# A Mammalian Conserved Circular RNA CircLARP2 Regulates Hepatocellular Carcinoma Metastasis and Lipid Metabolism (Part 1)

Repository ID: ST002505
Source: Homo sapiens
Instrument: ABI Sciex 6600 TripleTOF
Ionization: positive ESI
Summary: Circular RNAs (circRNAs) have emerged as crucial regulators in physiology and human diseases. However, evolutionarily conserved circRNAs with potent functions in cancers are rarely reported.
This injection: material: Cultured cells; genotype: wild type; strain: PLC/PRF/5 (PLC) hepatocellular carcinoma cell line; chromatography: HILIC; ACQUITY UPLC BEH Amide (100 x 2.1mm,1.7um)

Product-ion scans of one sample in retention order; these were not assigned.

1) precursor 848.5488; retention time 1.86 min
184.0643 | 25
789.4470 | 25
789.4944 | 25
848.5410 | 100

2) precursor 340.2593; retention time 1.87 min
69.0682 | 50
112.1212 | 50
114.0834 | 50
135.1181 | 50
136.0573 | 50
209.1642 | 100
268.0698 | 50
322.2273 | 50
340.2587 | 50

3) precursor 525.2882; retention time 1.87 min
184.0624 | 100
368.3947 | 100
368.4271 | 100

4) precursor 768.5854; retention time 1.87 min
184.0758 | 37
185.0780 | 4
626.5427 | 4
627.4962 | 16
627.5244 | 42
627.5772 | 8
709.4326 | 8
709.4700 | 4
709.5150 | 12
709.5449 | 8
754.5209 | 4
766.1646 | 4
766.2501 | 4
768.5819 | 100

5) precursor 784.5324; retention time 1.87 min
86.0945 | 7
104.1026 | 3
184.0700 | 100
724.5018 | 3
725.4402 | 3
725.4667 | 7
725.5083 | 7
726.5306 | 3
768.5780 | 10
768.6092 | 7
782.1556 | 3

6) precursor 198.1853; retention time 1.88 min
69.0728 | 100

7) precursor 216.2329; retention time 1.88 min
43.0607 | 100
58.0610 | 50
91.0493 | 50
156.0578 | 50
216.2342 | 100

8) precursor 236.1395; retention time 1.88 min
72.0782 | 33
101.0597 | 33
136.0572 | 33
165.0957 | 33
208.1409 | 100
208.1531 | 67
218.1311 | 33
219.1139 | 33
221.1174 | 33

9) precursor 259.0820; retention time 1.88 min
44.0483 | 50
57.0695 | 100
62.0571 | 50
72.0878 | 50
85.0597 | 50
170.0580 | 50
188.0760 | 50
188.0895 | 50

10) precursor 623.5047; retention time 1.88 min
133.0985 | 100

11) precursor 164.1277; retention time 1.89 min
41.0370 | 100
45.0302 | 100
53.0372 | 100
59.9869 | 100
80.0439 | 100
84.0802 | 100
102.0879 | 100
118.0237 | 100
118.0374 | 100
146.0627 | 100

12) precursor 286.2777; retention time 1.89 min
43.0533 | 100
44.0521 | 67
56.0486 | 33
57.0695 | 67
62.0604 | 67
71.0819 | 33
77.0365 | 33
81.0667 | 100
84.0544 | 33
85.1012 | 33
89.0545 | 33
142.0671 | 33
173.1154 | 33
187.1022 | 33
211.0419 | 33
238.2388 | 33
268.2721 | 67
268.2928 | 100
